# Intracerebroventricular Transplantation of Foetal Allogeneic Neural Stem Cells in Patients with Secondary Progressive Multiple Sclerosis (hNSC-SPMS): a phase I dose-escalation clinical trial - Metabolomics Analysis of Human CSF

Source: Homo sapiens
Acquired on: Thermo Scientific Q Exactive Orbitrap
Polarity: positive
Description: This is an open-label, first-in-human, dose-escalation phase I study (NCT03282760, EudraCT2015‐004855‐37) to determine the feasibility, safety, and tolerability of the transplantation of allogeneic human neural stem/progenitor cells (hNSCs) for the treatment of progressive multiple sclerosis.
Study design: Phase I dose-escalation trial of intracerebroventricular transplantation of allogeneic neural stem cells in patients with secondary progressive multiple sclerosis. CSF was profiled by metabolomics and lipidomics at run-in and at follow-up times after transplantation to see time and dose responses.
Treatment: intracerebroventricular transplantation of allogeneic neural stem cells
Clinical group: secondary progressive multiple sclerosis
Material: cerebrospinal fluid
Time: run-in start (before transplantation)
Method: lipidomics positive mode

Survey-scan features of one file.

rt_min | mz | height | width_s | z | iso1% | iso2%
0.18 | 329.0069 | 2.0e5 | 6 | - | - | -
0.20 | 263.0736 | 2.6e5 | 10 | - | - | -
0.20 | 426.7927 | 2.0e5 | 7 | - | - | -
0.20 | 368.8339 | 1.6e5 | 6 | - | - | -
0.22 | 460.8196 | 2.8e5 | 11 | - | - | -
0.22 | 320.8576 | 2.7e5 | 10 | - | - | -
0.22 | 886.8031 | 2.0e5 | 9 | - | - | -
0.22 | 298.8101 | 1.9e5 | 7 | - | - | -
0.22 | 378.8419 | 1.8e5 | 7 | - | - | -
0.22 | 434.7781 | 1.7e5 | 6 | - | - | -
0.24 | 524.7936 | 2.9e5 | 12 | - | - | -
0.24 | 584.7493 | 2.7e5 | 10 | - | - | -
0.24 | 442.7909 | 2.7e5 | 11 | - | - | -
0.24 | 502.7465 | 2.6e5 | 10 | - | - | -
0.24 | 666.7527 | 2.3e5 | 9 | - | - | -
0.24 | 470.6891 | 2.3e5 | 6 | - | - | -
0.24 | 832.8387 | 2.2e5 | 9 | - | - | -
0.24 | 240.8517 | 2.1e5 | 7 | - | - | -
0.24 | 500.7494 | 1.7e5 | 9 | - | - | -
0.26 | 177.1022 | 2.8e5 | 9 | - | - | -
0.26 | 338.9205 | 2.7e5 | 9 | - | - | -
0.26 | 386.7145 | 2.0e5 | 7 | - | - | -
0.28 | 780.7553 | 3.0e5 | 9 | - | - | -
0.28 | 332.9230 | 2.9e5 | 9 | - | - | -
0.28 | 714.6136 | 2.9e5 | 7 | - | - | -
0.28 | 474.8817 | 2.9e5 | 9 | - | - | -
0.28 | 756.7107 | 2.8e5 | 7 | - | - | -
0.28 | 852.5783 | 2.8e5 | 7 | - | - | -
0.28 | 434.8034 | 2.8e5 | 7 | - | - | -
0.28 | 472.8847 | 2.8e5 | 9 | - | - | -
0.28 | 762.7025 | 2.7e5 | 7 | - | - | -
0.28 | 704.7445 | 2.6e5 | 7 | - | - | -
0.28 | 518.8039 | 2.6e5 | 7 | - | - | -
0.28 | 494.7593 | 2.6e5 | 7 | - | - | -
0.28 | 898.6705 | 2.6e5 | 6 | - | - | -
0.28 | 252.9169 | 2.5e5 | 7 | - | - | -
0.28 | 414.9260 | 2.5e5 | 9 | - | - | -
0.28 | 738.6582 | 2.5e5 | 7 | - | - | -
0.28 | 876.6230 | 2.4e5 | 6 | - | - | -
0.28 | 412.7560 | 2.4e5 | 7 | - | - | -
0.28 | 924.7112 | 2.4e5 | 7 | - | - | -
0.28 | 772.5709 | 2.3e5 | 7 | - | - | -
0.28 | 450.8372 | 2.3e5 | 7 | - | - | -
0.28 | 900.6674 | 2.2e5 | 6 | - | - | -
0.28 | 532.8404 | 2.2e5 | 7 | - | - | -
0.28 | 448.8398 | 2.1e5 | 7 | - | - | -
0.28 | 214.8360 | 2.1e5 | 9 | - | - | -
0.28 | 330.7530 | 2.1e5 | 7 | - | - | -
0.28 | 820.6614 | 2.1e5 | 7 | - | - | -
0.28 | 438.7977 | 2.1e5 | 7 | - | - | -
0.28 | 732.6668 | 2.1e5 | 7 | - | - | -
0.28 | 862.7590 | 2.0e5 | 7 | - | - | -
0.28 | 838.7141 | 1.9e5 | 6 | - | - | -
0.28 | 786.7467 | 1.9e5 | 6 | - | - | -
0.28 | 164.0293 | 1.9e5 | 14 | - | - | -
0.28 | 306.9064 | 1.9e5 | 9 | - | - | -
0.28 | 388.9605 | 1.8e5 | 7 | - | - | -
0.28 | 151.0478 | 1.7e5 | 10 | - | - | -
0.28 | 334.9199 | 1.7e5 | 7 | - | - | -
0.28 | 392.8782 | 1.5e5 | 7 | - | - | -
0.30 | 864.7552 | 2.9e5 | 9 | - | - | -
0.30 | 152.0221 | 2.8e5 | 7 | - | - | -
0.30 | 438.9706 | 2.7e5 | 12 | - | - | -
0.30 | 380.8132 | 2.6e5 | 10 | - | - | -
0.30 | 646.7852 | 2.4e5 | 9 | - | - | -
0.30 | 506.8248 | 2.4e5 | 11 | - | - | -
0.30 | 173.0420 | 2.4e5 | 10 | - | - | -
0.30 | 542.8482 | 2.3e5 | 10 | - | - | -
0.30 | 890.7970 | 2.1e5 | 9 | - | - | -
0.30 | 600.8062 | 2.1e5 | 7 | - | - | -
0.30 | 576.7622 | 2.1e5 | 7 | - | - | -
0.30 | 498.9259 | 2.0e5 | 10 | - | - | -
0.30 | 588.8273 | 2.0e5 | 7 | - | - | -
0.30 | 946.7588 | 2.0e5 | 6 | - | - | -
0.30 | 948.7565 | 2.0e5 | 6 | - | - | -
0.30 | 187.0577 | 1.9e5 | 9 | - | - | -
0.30 | 554.8878 | 1.9e5 | 7 | - | - | -
0.30 | 516.8069 | 1.9e5 | 7 | - | - | -
0.30 | 458.8227 | 1.8e5 | 9 | - | - | -
0.30 | 578.9321 | 1.7e5 | 9 | - | - | -
0.30 | 556.8851 | 1.7e5 | 6 | - | - | -
0.32 | 692.8772 | 3.0e5 | 10 | - | - | -
0.32 | 912.8440 | 3.0e5 | 9 | - | - | -
0.32 | 210.0501 | 2.9e5 | 10 | - | - | -
0.32 | 552.9155 | 2.9e5 | 11 | - | - | -
0.32 | 207.0143 | 2.7e5 | 10 | - | - | -
0.32 | 910.8477 | 2.6e5 | 9 | - | - | -
0.32 | 166.0837 | 2.5e5 | 7 | - | - | -
0.32 | 540.8511 | 2.4e5 | 10 | - | - | -
0.32 | 288.9802 | 2.3e5 | 11 | - | - | -
0.32 | 389.0404 | 2.3e5 | 10 | - | - | -
0.32 | 482.8670 | 2.2e5 | 11 | - | - | -
0.32 | 774.8807 | 2.0e5 | 7 | - | - | -
0.32 | 484.8637 | 1.9e5 | 10 | - | - | -
0.32 | 413.0051 | 1.8e5 | 11 | - | - | -
0.32 | 994.8479 | 1.7e5 | 9 | - | - | -
0.32 | 622.8523 | 1.5e5 | 9 | - | - | -
0.34 | 934.8919 | 2.9e5 | 9 | - | - | -
0.34 | 772.8008 | 2.9e5 | 10 | - | - | -
0.34 | 646.8973 | 2.9e5 | 10 | - | - | -
0.34 | 606.7965 | 2.8e5 | 11 | - | - | -
0.34 | 384.8321 | 2.6e5 | 12 | - | - | -
0.34 | 770.8039 | 2.6e5 | 9 | - | - | -
0.34 | 508.9344 | 2.6e5 | 5 | - | - | -
0.34 | 355.0825 | 2.4e5 | 7 | - | - | -
0.34 | 566.8926 | 2.4e5 | 10 | - | - | -
0.34 | 688.7992 | 2.3e5 | 10 | - | - | -
0.34 | 588.9610 | 2.2e5 | 5 | - | - | -
0.34 | 506.9115 | 2.2e5 | 5 | - | - | -
0.34 | 426.9304 | 2.2e5 | 12 | - | - | -
0.34 | 602.9764 | 1.9e5 | 9 | - | - | -
0.34 | 634.9191 | 1.8e5 | 10 | - | - | -
0.34 | 610.7910 | 1.8e5 | 10 | - | - | -
0.34 | 495.0079 | 1.8e5 | 6 | - | - | -
0.34 | 748.7566 | 1.7e5 | 9 | - | - | -
0.34 | 528.7883 | 1.6e5 | 11 | - | - | -
0.34 | 200.0405 | 1.4e5 | 9 | - | - | -
0.36 | 924.9399 | 3.0e5 | 5 | - | - | -
0.36 | 670.9397 | 2.9e5 | 5 | - | - | -
0.36 | 450.9491 | 2.9e5 | 6 | - | - | -
0.36 | 231.6645 | 2.7e5 | 7 | - | - | -
0.36 | 386.8292 | 2.7e5 | 12 | - | - | -
0.36 | 452.9860 | 2.6e5 | 5 | - | - | -
0.36 | 616.9918 | 2.6e5 | 5 | - | - | -
0.36 | 627.0213 | 2.5e5 | 5 | - | - | -
0.36 | 948.9833 | 2.4e5 | 6 | - | - | -
0.36 | 805.0418 | 2.4e5 | 7 | - | - | -
0.36 | 554.9992 | 2.4e5 | 5 | - | - | -
0.36 | 530.8728 | 2.0e5 | 5 | - | - | -
0.36 | 342.9309 | 1.9e5 | 6 | - | - | -
0.36 | 286.9431 | 1.7e5 | 6 | - | - | -
0.36 | 293.9706 | 1.5e5 | 5 | - | - | -
0.36 | 887.0446 | 1.4e5 | 6 | - | - | -
0.38 | 254.9826 | 3.0e5 | 10 | - | - | -
0.38 | 702.8906 | 2.9e5 | 4 | - | - | -
0.38 | 578.9605 | 2.7e5 | 5 | - | - | -
0.38 | 472.9394 | 2.7e5 | 5 | - | - | -
0.38 | 418.9884 | 2.5e5 | 5 | - | - | -
0.38 | 726.9343 | 2.4e5 | 5 | - | - | -
0.38 | 390.9363 | 2.3e5 | 5 | - | - | -
0.38 | 228.0215 | 2.3e5 | 9 | - | - | -
0.38 | 530.8979 | 2.3e5 | 5 | - | - | -
0.38 | 554.9419 | 2.3e5 | 5 | - | - | -
0.38 | 286.8598 | 2.3e5 | 6 | - | - | -
0.38 | 636.9448 | 2.1e5 | 5 | - | - | -
0.38 | 582.9946 | 2.0e5 | 9 | - | - | -
0.38 | 322.9701 | 1.8e5 | 5 | - | - | -
0.38 | 184.9772 | 1.8e5 | 7 | - | - | -
0.38 | 366.8918 | 1.4e5 | 5 | - | - | -
0.38 | 747.0002 | 1.3e5 | 6 | - | - | -
0.40 | 355.0280 | 2.8e5 | 5 | - | - | -
0.40 | 287.0167 | 1.3e5 | 6 | - | - | -
0.40 | 489.2239 | 9.5e4 | 7 | - | - | -
0.42 | 250.1774 | 2.1e5 | 16 | - | - | -
0.42 | 441.2241 | 1.8e5 | 9 | - | - | -
0.42 | 341.0333 | 1.7e5 | 5 | - | - | -
0.42 | 399.1774 | 1.5e5 | 10 | - | - | -
0.42 | 286.9962 | 1.5e5 | 32 | - | - | -
0.42 | 423.2135 | 1.4e5 | 18 | - | - | -
0.42 | 304.9619 | 1.2e5 | 9 | - | - | -
0.42 | 415.0515 | 8.6e4 | 5 | - | - | -
0.42 | 379.1302 | 7.7e4 | 15 | - | - | -
0.45 | 649.1231 | 1.2e5 | 17 | 1 | 61 | -
0.45 | 282.2033 | 1.2e5 | 6 | - | - | -
0.45 | 397.1406 | 9.1e4 | 9 | - | - | -
0.45 | 204.9932 | 7.9e4 | 15 | - | - | -
0.45 | 762.9820 | 4.5e4 | 15 | - | - | -
0.45 | 169.0943 | 4.4e4 | 6 | - | - | -
0.45 | 340.9700 | 4.4e4 | 6 | - | - | -
0.47 | 501.0860 | 3.0e5 | 22 | 1 | 37 | 33
0.47 | 516.9738 | 7.7e4 | 23 | - | - | -
0.47 | 427.0672 | 7.3e4 | 15 | - | - | -
0.47 | 598.9767 | 6.8e4 | 19 | - | - | -
0.47 | 297.0062 | 6.7e4 | 9 | - | - | -
0.47 | 272.0169 | 4.9e4 | 10 | - | - | -
0.47 | 215.0159 | 4.0e4 | 10 | - | - | -
0.49 | 281.1380 | 2.8e5 | 5 | - | - | -
0.49 | 519.1959 | 1.4e5 | 5 | - | - | -
0.49 | 217.1045 | 1.2e5 | 67 | - | - | -
0.49 | 672.9950 | 9.3e4 | 17 | - | - | -
0.49 | 821.0229 | 8.9e4 | 14 | 1 | 41 | -
0.49 | 397.2004 | 8.9e4 | 5 | - | - | -
0.49 | 295.1171 | 8.1e4 | 5 | - | - | -
0.49 | 288.0298 | 7.4e4 | 11 | - | - | -
0.49 | 135.0803 | 7.2e4 | 5 | - | - | -
0.49 | 180.9782 | 7.0e4 | 65 | - | - | -
0.49 | 680.9790 | 5.4e4 | 13 | - | - | -
0.49 | 844.9844 | 5.1e4 | 8 | - | - | -
0.49 | 261.1305 | 4.4e4 | 32 | - | - | -
0.49 | 903.0258 | 4.3e4 | 10 | - | - | -
0.49 | 451.0017 | 4.0e4 | 22 | - | - | -
0.49 | 494.1724 | 3.4e4 | 42 | - | - | -
0.49 | 156.0766 | 3.1e4 | 9 | - | - | -
0.51 | 460.2686 | 2.6e5 | 8 | 1 | 29 | -
0.51 | 508.9898 | 2.5e5 | 27 | 1 | 15 | -
0.51 | 657.0181 | 2.1e5 | 15 | - | - | -
0.51 | 502.3157 | 1.8e5 | 6 | 1 | 30 | -
0.51 | 249.0014 | 1.8e5 | 37 | - | - | -
0.51 | 206.0273 | 1.6e5 | 45 | - | - | -
0.51 | 590.9925 | 1.5e5 | 19 | - | - | -
0.51 | 739.0207 | 1.3e5 | 14 | 1 | 41 | -
0.51 | 360.9580 | 6.3e4 | 33 | - | - | -
0.51 | 754.9976 | 6.2e4 | 13 | - | - | -
0.51 | 304.0080 | 4.8e4 | 27 | - | - | -
0.51 | 321.0851 | 4.4e4 | 6 | - | - | -
0.51 | 659.0171 | 4.2e4 | 9 | - | - | -
0.53 | 147.1127 | 5.2e4 | 23 | - | - | -
0.53 | 409.2558 | 4.1e4 | 23 | - | - | -
0.55 | 353.0694 | 1.1e5 | 9 | - | - | -
0.55 | 535.0016 | 5.4e4 | 18 | - | - | -
0.55 | 281.9516 | 5.2e4 | 44 | - | - | -
0.55 | 617.0044 | 4.3e4 | 12 | - | - | -
0.55 | 670.2426 | 2.4e4 | 8 | - | - | -
0.57 | 658.0204 | 5.6e4 | 13 | - | - | -
0.57 | 154.1202 | 2.9e4 | 28 | - | - | -
0.57 | 527.9603 | 2.7e4 | 9 | - | - | -
0.57 | 157.0971 | 2.4e4 | 13 | - | - | -
0.59 | 248.0044 | 1.4e5 | 40 | - | - | -
0.59 | 494.0148 | 1.3e5 | 20 | - | - | -
0.59 | 363.9546 | 6.6e4 | 38 | - | - | -
0.59 | 370.9950 | 5.4e4 | 30 | - | - | -
0.59 | 699.0071 | 3.0e4 | 10 | - | - | -
0.59 | 208.0250 | 2.8e4 | 13 | - | - | -
0.59 | 635.0232 | 2.4e4 | 12 | - | - | -
0.59 | 368.9992 | 2.3e4 | 13 | - | - | -
0.61 | 426.9868 | 2.4e5 | 31 | - | - | -
0.61 | 361.0356 | 8.4e4 | 8 | - | - | -
0.61 | 452.9979 | 8.4e4 | 19 | - | - | -
0.61 | 154.0836 | 3.6e4 | 14 | - | - | -
0.61 | 173.0783 | 2.9e4 | 40 | - | - | -
0.61 | 263.9850 | 2.8e4 | 13 | - | - | -
0.61 | 364.0154 | 2.2e4 | 8 | - | - | -
0.64 | 288.9918 | 1.4e5 | 36 | - | - | -
0.64 | 222.0049 | 1.1e5 | 59 | - | - | -
0.64 | 241.0358 | 8.5e4 | 47 | - | - | -
0.64 | 183.0114 | 6.4e4 | 42 | - | - | -
0.64 | 198.9889 | 5.5e4 | 42 | - | - | -
0.64 | 505.1978 | 4.6e4 | 23 | - | - | -
0.64 | 188.1756 | 3.2e4 | 36 | - | - | -
0.64 | 148.1331 | 2.6e4 | 32 | - | - | -
0.66 | 345.0588 | 6.2e4 | 8 | - | - | -
0.66 | 301.0116 | 5.7e4 | 8 | - | - | -
0.68 | 309.2057 | 1.7e5 | 5 | - | - | -
0.68 | 345.0464 | 1.4e5 | 8 | 1 | 27 | -
0.68 | 279.0298 | 1.0e5 | 8 | - | - | -
0.68 | 339.0423 | 9.2e4 | 9 | - | - | -
0.68 | 286.0366 | 6.3e4 | 6 | - | - | -
0.68 | 326.0642 | 5.6e4 | 6 | - | - | -
0.68 | 367.0409 | 5.5e4 | 6 | - | - | -
0.68 | 287.0345 | 5.2e4 | 6 | - | - | -
0.68 | 367.0283 | 5.2e4 | 8 | - | - | -
0.68 | 331.1877 | 4.8e4 | 9 | - | - | -
0.68 | 361.0238 | 4.8e4 | 6 | - | - | -
0.68 | 385.1190 | 4.6e4 | 6 | - | - | -
0.68 | 369.2613 | 3.1e4 | 5 | - | - | -
0.70 | 206.9888 | 2.4e4 | 31 | - | - | -
0.70 | 358.0656 | 2.1e4 | 6 | - | - | -
0.72 | 415.1509 | 6.6e4 | 19 | - | - | -
0.74 | 185.0591 | 2.2e4 | 23 | - | - | -
0.76 | 284.1208 | 2.9e5 | 9 | - | - | -
0.76 | 338.1082 | 2.8e5 | 6 | 1 | 22 | -
0.76 | 329.1263 | 2.8e5 | 6 | 1 | 14 | -
0.76 | 285.1173 | 2.8e5 | 8 | - | - | -
0.76 | 333.1185 | 2.7e5 | 6 | - | - | -
0.76 | 266.0692 | 2.7e5 | 6 | - | - | -
0.76 | 271.0480 | 2.6e5 | 6 | - | - | -
0.76 | 228.0211 | 2.4e5 | 6 | - | - | -
0.76 | 331.1055 | 2.4e5 | 6 | - | - | -
0.76 | 397.0831 | 2.2e5 | 6 | - | - | -
0.76 | 249.0572 | 1.8e5 | 6 | - | - | -
0.76 | 334.1157 | 1.6e5 | 6 | - | - | -
0.76 | 265.0891 | 1.6e5 | 6 | - | - | -
0.76 | 266.0867 | 1.6e5 | 6 | - | - | -
0.76 | 359.1187 | 1.5e5 | 6 | - | - | -
0.76 | 137.7193 | 1.4e5 | 6 | - | - | -
0.76 | 229.0189 | 1.4e5 | 6 | - | - | -
0.76 | 250.0555 | 1.4e5 | 6 | - | - | -
0.76 | 251.0366 | 1.3e5 | 8 | - | - | -
0.76 | 166.0515 | 1.3e5 | 62 | - | - | -
0.76 | 286.0990 | 1.3e5 | 8 | - | - | -
0.76 | 375.0302 | 1.2e5 | 6 | - | - | -
0.76 | 209.0114 | 1.1e5 | 6 | - | - | -
0.76 | 287.0966 | 1.1e5 | 6 | - | - | -
0.76 | 252.0348 | 1.1e5 | 6 | - | - | -
0.76 | 230.0004 | 1.0e5 | 8 | - | - | -
0.76 | 302.0571 | 1.0e5 | 6 | - | - | -
0.76 | 230.9981 | 9.6e4 | 5 | - | - | -
0.76 | 222.0550 | 9.0e4 | 59 | - | - | -
0.76 | 288.0782 | 8.7e4 | 6 | - | - | -
0.76 | 343.0885 | 8.4e4 | 6 | - | - | -
0.76 | 230.9806 | 7.9e4 | 6 | - | - | -
0.76 | 210.9905 | 7.6e4 | 6 | - | - | -
0.76 | 253.0160 | 7.5e4 | 6 | - | - | -
0.76 | 289.0758 | 6.9e4 | 6 | - | - | -
0.76 | 208.0314 | 6.8e4 | 5 | - | - | -
0.76 | 357.1390 | 6.7e4 | 5 | - | - | -
0.76 | 191.0003 | 6.3e4 | 4 | - | - | -
0.76 | 270.0676 | 6.2e4 | 8 | - | - | -
0.76 | 253.9964 | 6.2e4 | 9 | - | - | -
0.76 | 268.0891 | 6.0e4 | 6 | - | - | -
0.76 | 271.0652 | 5.9e4 | 4 | - | - | -
0.76 | 441.0471 | 5.6e4 | 5 | - | - | -
0.76 | 184.0454 | 5.6e4 | 61 | - | - | -
0.76 | 413.0606 | 5.3e4 | 5 | - | - | -
0.76 | 192.9795 | 5.1e4 | 6 | - | - | -
0.76 | 513.0063 | 4.2e4 | 35 | - | - | -
0.76 | 290.0580 | 3.8e4 | 5 | - | - | -
0.76 | 289.9802 | 3.3e4 | 5 | - | - | -
0.76 | 168.1130 | 2.7e4 | 30 | - | - | -
0.76 | 230.1748 | 2.6e4 | 30 | - | - | -
0.76 | 169.1334 | 2.6e4 | 28 | - | - | -
0.76 | 184.1331 | 2.1e4 | 28 | - | - | -
0.76 | 188.1280 | 2.0e4 | 21 | - | - | -
0.79 | 519.1964 | 9.7e4 | 8 | - | - | -
0.79 | 529.2909 | 6.2e4 | 9 | - | - | -
0.79 | 553.0210 | 3.7e4 | 36 | - | - | -
0.79 | 568.9985 | 3.5e4 | 32 | - | - | -
0.79 | 705.2109 | 3.2e4 | 36 | - | - | -
0.79 | 153.1021 | 3.0e4 | 41 | - | - | -
0.79 | 277.1756 | 2.9e4 | 36 | - | - | -
0.79 | 384.9764 | 2.7e4 | 31 | - | - | -
0.79 | 204.1594 | 2.2e4 | 23 | - | - | -
0.81 | 446.2531 | 1.2e5 | 9 | - | - | -
0.81 | 397.2007 | 1.2e5 | 9 | - | - | -
0.81 | 295.1173 | 1.1e5 | 8 | - | - | -
0.81 | 227.1057 | 1.0e5 | 76 | - | - | -
0.81 | 135.0803 | 8.6e4 | 8 | - | - | -
0.81 | 488.3000 | 7.6e4 | 10 | - | - | -
0.81 | 226.1090 | 7.2e4 | 66 | - | - | -
0.81 | 471.0182 | 6.3e4 | 36 | 1 | 39 | -
0.81 | 431.0036 | 5.5e4 | 34 | - | - | -
0.81 | 199.0389 | 5.1e4 | 59 | - | - | -
0.81 | 362.9567 | 4.8e4 | 39 | - | - | -
0.81 | 183.0978 | 4.5e4 | 40 | - | - | -
0.81 | 521.1356 | 3.7e4 | 40 | - | - | -
0.83 | 455.2531 | 4.6e4 | 5 | - | - | -
0.83 | 300.2893 | 4.2e4 | 6 | - | - | -
0.83 | 391.0122 | 3.0e4 | 24 | - | - | -
0.85 | 142.0348 | 1.9e5 | 65 | - | - | -
0.85 | 167.0484 | 1.5e5 | 60 | - | - | -
0.85 | 202.0559 | 5.0e4 | 37 | - | - | -
0.85 | 160.0454 | 4.3e4 | 59 | - | - | -
0.85 | 435.2137 | 3.8e4 | 6 | - | - | -
0.85 | 446.9801 | 2.3e4 | 18 | - | - | -
0.85 | 595.0096 | 2.3e4 | 14 | - | - | -
0.85 | 130.1591 | 1.8e4 | 19 | - | - | -
0.87 | 389.0152 | 1.0e5 | 55 | - | - | -
0.87 | 206.0773 | 9.3e4 | 61 | - | - | -
0.87 | 486.9954 | 4.9e4 | 37 | - | - | -
0.87 | 155.1178 | 2.3e4 | 34 | - | - | -
0.89 | 263.9850 | 2.4e4 | 18 | - | - | -
0.91 | 353.0693 | 6.6e4 | 12 | - | - | -
0.91 | 241.0493 | 2.6e4 | 31 | - | - | -
0.91 | 157.0971 | 2.2e4 | 19 | - | - | -
0.94 | 183.0614 | 1.3e5 | 62 | - | - | -
0.94 | 199.0753 | 3.7e4 | 36 | - | - | -
0.96 | 521.1833 | 2.8e4 | 37 | - | - | -
0.98 | 486.0946 | 6.4e4 | 7 | - | - | -
0.98 | 202.1286 | 5.9e4 | 62 | - | - | -
0.98 | 179.0762 | 4.6e4 | 60 | - | - | -
0.98 | 457.1982 | 3.4e4 | 18 | - | - | -
0.98 | 218.1064 | 3.4e4 | 36 | - | - | -
0.98 | 390.0167 | 3.3e4 | 34 | - | - | -
0.98 | 381.1666 | 2.7e4 | 18 | - | - | -
0.98 | 439.1874 | 2.7e4 | 14 | - | - | -
0.98 | 369.2617 | 1.8e4 | 17 | - | - | -
1.00 | 349.0003 | 7.1e4 | 51 | - | - | -
1.00 | 228.2685 | 2.7e4 | 5 | - | - | -
1.00 | 280.9541 | 2.6e4 | 31 | - | - | -
1.00 | 143.0356 | 2.5e4 | 31 | - | - | -
1.00 | 139.0178 | 2.3e4 | 17 | - | - | -
1.02 | 244.1029 | 1.2e5 | 62 | - | - | -
1.02 | 347.0045 | 2.5e4 | 19 | - | - | -
1.04 | 413.0727 | 2.9e5 | 12 | 1 | 28 | 19
1.04 | 429.0468 | 1.1e5 | 12 | - | - | -
1.04 | 144.0324 | 3.1e4 | 36 | - | - | -
1.04 | 368.0713 | 2.7e4 | 21 | - | - | -
1.04 | 364.0162 | 2.7e4 | 19 | - | - | -
1.04 | 442.2278 | 2.6e4 | 16 | - | - | -
1.04 | 369.0668 | 2.4e4 | 17 | - | - | -
1.04 | 301.0441 | 2.3e4 | 16 | - | - | -
1.04 | 279.1479 | 2.0e4 | 16 | - | - | -
1.04 | 375.0595 | 1.8e4 | 5 | - | - | -
1.04 | 226.1439 | 1.6e4 | 13 | - | - | -
1.07 | 404.9928 | 7.4e4 | 32 | - | - | -
1.07 | 201.0970 | 2.8e4 | 19 | - | - | -
1.07 | 209.1283 | 2.5e4 | 32 | - | - | -
1.07 | 242.0891 | 2.2e4 | 30 | - | - | -
1.07 | 208.0251 | 2.0e4 | 12 | - | - | -
1.07 | 338.9672 | 1.9e4 | 17 | - | - | -
1.07 | 226.1799 | 1.7e4 | 12 | - | - | -
1.09 | 487.0916 | 1.7e5 | 8 | 1 | 45 | 27
1.09 | 158.0124 | 1.1e5 | 40 | - | - | -
1.09 | 297.2034 | 1.1e5 | 5 | - | - | -
1.09 | 503.0655 | 8.5e4 | 8 | - | - | -
1.09 | 385.1191 | 5.4e4 | 8 | - | - | -
1.09 | 407.1010 | 5.3e4 | 8 | - | - | -
1.09 | 504.0660 | 4.8e4 | 8 | - | - | -
1.09 | 257.2108 | 3.4e4 | 5 | - | - | -
1.09 | 448.0993 | 3.3e4 | 8 | - | - | -
